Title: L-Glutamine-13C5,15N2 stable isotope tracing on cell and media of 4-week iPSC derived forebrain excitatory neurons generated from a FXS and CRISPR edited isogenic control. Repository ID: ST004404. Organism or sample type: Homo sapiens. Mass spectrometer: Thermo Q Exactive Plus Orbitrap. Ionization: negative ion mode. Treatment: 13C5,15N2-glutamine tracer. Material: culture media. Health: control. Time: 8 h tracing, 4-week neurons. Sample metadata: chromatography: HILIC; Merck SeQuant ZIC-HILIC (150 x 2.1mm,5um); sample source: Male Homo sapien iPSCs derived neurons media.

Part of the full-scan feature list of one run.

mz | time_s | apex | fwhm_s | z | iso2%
221.006 | 262 | 8.9e4 | 13 | - | -
240.085 | 263 | 6.7e5 | 42 | 1 | -
208.976 | 263 | 1.8e5 | 12 | - | -
445.200 | 263 | 1.5e5 | 29 | 1 | 4
88.039 | 265 | 7.1e5 | 25 | - | -
459.197 | 265 | 3.1e5 | 32 | 1 | -
218.094 | 265 | 2.0e5 | 17 | - | -
219.101 | 265 | 1.4e5 | 42 | - | -
121.028 | 266 | 5.1e5 | 76 | - | -
281.099 | 266 | 3.3e5 | 46 | - | -
148.006 | 266 | 2.9e5 | 26 | - | -
243.081 | 266 | 9.4e4 | 31 | - | -
218.118 | 266 | 8.4e4 | 12 | - | -
392.069 | 266 | 1.9e5 | 46 | - | -
400.055 | 268 | 1.5e5 | 31 | - | -
321.081 | 268 | 9.9e4 | 40 | - | -
84.950 | 269 | 1.6e5 | 13 | - | -
174.078 | 269 | 1.2e5 | 6 | - | -
239.105 | 269 | 1.1e5 | 5 | - | -
237.089 | 269 | 1.0e5 | 6 | - | -
255.100 | 269 | 9.3e4 | 5 | - | -
242.105 | 269 | 8.8e4 | 5 | - | -
251.105 | 269 | 8.2e4 | 5 | - | -
82.953 | 271 | 3.8e5 | 12 | - | -
130.050 | 272 | 2.4e5 | 40 | - | -
569.139 | 272 | 1.0e5 | 19 | - | -
343.073 | 273 | 3.5e5 | 37 | - | -
307.113 | 273 | 2.7e5 | 45 | - | -
218.114 | 273 | 1.7e5 | 7 | - | -
103.998 | 275 | 9.8e4 | 107 | - | -
314.101 | 276 | 3.2e5 | 16 | - | -
94.003 | 276 | 1.4e5 | 9 | - | -
144.066 | 276 | 1.1e5 | 46 | - | -
153.030 | 276 | 8.5e4 | 23 | - | -
148.051 | 278 | 8.1e5 | 14 | - | -
136.051 | 278 | 6.4e5 | 13 | 1 | -
158.071 | 278 | 1.7e5 | 20 | - | -
89.013 | 278 | 1.6e5 | 12 | - | -
117.020 | 278 | 1.4e5 | 10 | - | -
115.014 | 278 | 1.2e5 | 9 | - | -
107.037 | 278 | 1.0e5 | 16 | - | -
98.035 | 278 | 9.5e4 | 12 | - | -
243.100 | 278 | 9.1e4 | 16 | - | -
115.029 | 278 | 8.5e4 | 17 | - | -
216.088 | 279 | 4.6e5 | 32 | - | -
547.157 | 279 | 3.7e5 | 13 | 1 | -
178.017 | 281 | 1.8e5 | 26 | - | -
144.029 | 282 | 1.7e5 | 30 | - | -
180.066 | 284 | 1.2e5 | 14 | - | -
174.055 | 284 | 9.2e4 | 14 | - | -
344.076 | 284 | 8.8e4 | 35 | - | -
190.050 | 284 | 8.4e4 | 14 | - | -
235.072 | 285 | 1.9e5 | 15 | 1 | -
390.020 | 285 | 1.2e5 | 26 | - | -
351.133 | 286 | 1.6e5 | 14 | 1 | -
515.107 | 286 | 1.3e5 | 14 | 1 | -
338.037 | 287 | 2.5e5 | 13 | - | -
330.051 | 287 | 1.6e5 | 29 | - | -
170.091 | 288 | 6.7e5 | 16 | - | -
147.044 | 288 | 4.3e5 | 17 | - | -
172.957 | 288 | 3.8e5 | 124 | - | -
204.064 | 288 | 9.4e4 | 16 | - | -
140.071 | 288 | 9.0e4 | 73 | - | -
163.062 | 289 | 8.0e5 | 6 | 1 | -
186.078 | 289 | 7.7e5 | 6 | - | -
159.067 | 289 | 7.5e5 | 7 | - | -
107.024 | 289 | 7.1e5 | 6 | - | -
124.051 | 289 | 6.9e5 | 10 | - | -
82.040 | 289 | 6.6e5 | 22 | - | -
99.019 | 289 | 6.4e5 | 22 | - | -
147.067 | 289 | 6.4e5 | 7 | - | -
110.035 | 289 | 6.2e5 | 7 | - | -
175.062 | 289 | 5.9e5 | 6 | - | -
162.067 | 289 | 5.6e5 | 9 | - | -
90.008 | 289 | 5.6e5 | 7 | - | -
95.024 | 289 | 5.3e5 | 7 | - | -
108.019 | 289 | 5.1e5 | 6 | - | -
138.066 | 289 | 5.0e5 | 6 | - | -
111.055 | 289 | 4.7e5 | 9 | - | -
93.008 | 289 | 4.5e5 | 6 | - | -
189.078 | 289 | 4.3e5 | 10 | - | -
350.028 | 289 | 4.3e5 | 25 | 1 | -
198.078 | 289 | 4.3e5 | 9 | - | -
144.056 | 289 | 4.2e5 | 10 | - | -
137.035 | 289 | 4.2e5 | 9 | - | -
177.077 | 289 | 4.2e5 | 6 | - | -
173.083 | 289 | 4.1e5 | 7 | - | -
146.071 | 289 | 4.1e5 | 10 | - | -
172.062 | 289 | 4.1e5 | 6 | - | -
125.035 | 289 | 3.8e5 | 7 | - | -
114.019 | 289 | 3.8e5 | 9 | - | -
160.051 | 289 | 3.7e5 | 6 | - | -
149.046 | 289 | 3.6e5 | 7 | - | -
111.019 | 289 | 3.5e5 | 20 | - | -
146.035 | 289 | 3.5e5 | 6 | - | -
173.046 | 289 | 3.4e5 | 7 | - | -
97.039 | 289 | 3.3e5 | 10 | - | -
187.062 | 289 | 3.2e5 | 10 | - | -
202.073 | 289 | 3.2e5 | 6 | - | -
108.056 | 289 | 3.2e5 | 10 | - | -
213.089 | 289 | 3.2e5 | 6 | - | -
135.030 | 289 | 3.1e5 | 10 | - | -
96.055 | 289 | 3.0e5 | 7 | - | -
116.024 | 289 | 3.0e5 | 6 | - | -
94.003 | 289 | 3.0e5 | 6 | - | -
134.071 | 289 | 3.0e5 | 7 | - | -
152.046 | 289 | 2.9e5 | 6 | - | -
214.073 | 289 | 2.9e5 | 6 | - | -
138.030 | 289 | 2.8e5 | 6 | - | -
119.024 | 289 | 2.8e5 | 9 | - | -
185.083 | 289 | 2.7e5 | 7 | - | -
190.073 | 289 | 2.7e5 | 7 | - | -
166.061 | 289 | 2.6e5 | 6 | - | -
135.055 | 289 | 2.4e5 | 10 | - | -
210.078 | 289 | 2.4e5 | 9 | - | -
161.083 | 289 | 2.4e5 | 9 | - | -
184.062 | 289 | 2.4e5 | 10 | - | -
139.050 | 289 | 2.4e5 | 9 | - | -
117.019 | 289 | 2.4e5 | 10 | - | -
150.030 | 289 | 2.3e5 | 7 | - | -
225.089 | 289 | 2.2e5 | 6 | - | -
200.094 | 289 | 2.2e5 | 7 | - | -
135.067 | 289 | 2.1e5 | 6 | - | -
201.078 | 289 | 2.1e5 | 7 | - | -
191.057 | 289 | 2.1e5 | 7 | - | -
120.019 | 289 | 2.1e5 | 6 | - | -
158.046 | 289 | 2.0e5 | 6 | - | -
228.089 | 289 | 2.0e5 | 3 | - | -
183.067 | 289 | 2.0e5 | 10 | - | -
76.003 | 289 | 2.0e5 | 6 | - | -
165.077 | 289 | 1.9e5 | 10 | - | -
104.024 | 289 | 1.9e5 | 6 | - | -
123.019 | 289 | 1.9e5 | 9 | - | -
127.050 | 289 | 1.9e5 | 10 | - | -
174.067 | 289 | 1.8e5 | 9 | - | -
174.078 | 289 | 1.8e5 | 6 | - | -
212.094 | 289 | 1.8e5 | 7 | - | -
119.060 | 289 | 1.8e5 | 10 | - | -
204.089 | 289 | 1.8e5 | 10 | - | -
188.057 | 289 | 1.8e5 | 6 | - | -
155.036 | 289 | 1.8e5 | 6 | - | -
178.062 | 289 | 1.7e5 | 9 | - | -
140.046 | 289 | 1.7e5 | 6 | - | -
196.062 | 289 | 1.7e5 | 10 | - | -
203.093 | 289 | 1.6e5 | 9 | - | -
162.030 | 289 | 1.6e5 | 6 | - | -
162.078 | 289 | 1.6e5 | 6 | - | -
200.057 | 289 | 1.6e5 | 6 | - | -
156.056 | 289 | 1.6e5 | 6 | - | -
191.093 | 289 | 1.5e5 | 23 | - | -
679.081 | 289 | 1.5e5 | 19 | 1 | -
98.035 | 289 | 1.5e5 | 6 | - | -
179.056 | 289 | 1.5e5 | 7 | - | -
205.073 | 289 | 1.5e5 | 6 | - | -
147.030 | 289 | 1.4e5 | 6 | - | -
176.082 | 289 | 1.4e5 | 9 | - | -
159.030 | 289 | 1.4e5 | 7 | - | -
169.051 | 289 | 1.4e5 | 4 | - | -
176.046 | 289 | 1.4e5 | 6 | - | -
137.046 | 289 | 1.4e5 | 6 | - | -
135.019 | 289 | 1.4e5 | 6 | - | -
142.040 | 289 | 1.4e5 | 9 | - | -
211.073 | 289 | 1.4e5 | 6 | - | -
219.088 | 289 | 1.3e5 | 42 | - | -
176.057 | 289 | 1.3e5 | 6 | - | -
94.040 | 289 | 1.2e5 | 6 | - | -
199.062 | 289 | 1.2e5 | 7 | - | -
199.073 | 289 | 1.2e5 | 7 | - | -
79.029 | 289 | 1.2e5 | 6 | - | -
143.035 | 289 | 1.2e5 | 6 | - | -
229.084 | 289 | 1.1e5 | 5 | - | -
158.035 | 289 | 1.1e5 | 7 | - | -
177.041 | 289 | 1.1e5 | 7 | - | -
151.062 | 289 | 1.1e5 | 7 | - | -
241.084 | 289 | 1.1e5 | 6 | - | -
182.046 | 289 | 1.1e5 | 7 | - | -
100.003 | 289 | 1.1e5 | 12 | - | -
203.057 | 289 | 1.0e5 | 6 | - | -
172.051 | 289 | 1.0e5 | 6 | - | -
257.116 | 289 | 9.9e4 | 4 | - | -
149.035 | 289 | 9.9e4 | 10 | - | -
188.093 | 289 | 9.9e4 | 29 | - | -
180.077 | 289 | 9.8e4 | 9 | - | -
115.029 | 289 | 9.8e4 | 4 | - | -
185.046 | 289 | 9.7e4 | 10 | - | -
197.083 | 289 | 9.6e4 | 7 | - | -
137.071 | 289 | 9.3e4 | 9 | - | -
226.073 | 289 | 9.2e4 | 10 | - | -
117.045 | 289 | 9.2e4 | 19 | - | -
215.093 | 289 | 9.1e4 | 6 | - | -
144.019 | 289 | 9.1e4 | 4 | - | -
232.084 | 289 | 9.1e4 | 7 | - | -
223.074 | 289 | 8.8e4 | 4 | - | -
141.030 | 289 | 8.8e4 | 6 | - | -
71.012 | 289 | 8.8e4 | 117 | - | -
126.019 | 289 | 8.7e4 | 10 | - | -
96.044 | 289 | 8.7e4 | 6 | - | -
93.045 | 289 | 8.6e4 | 7 | - | -
267.100 | 289 | 8.5e4 | 4 | - | -
72.008 | 289 | 8.2e4 | 35 | - | -
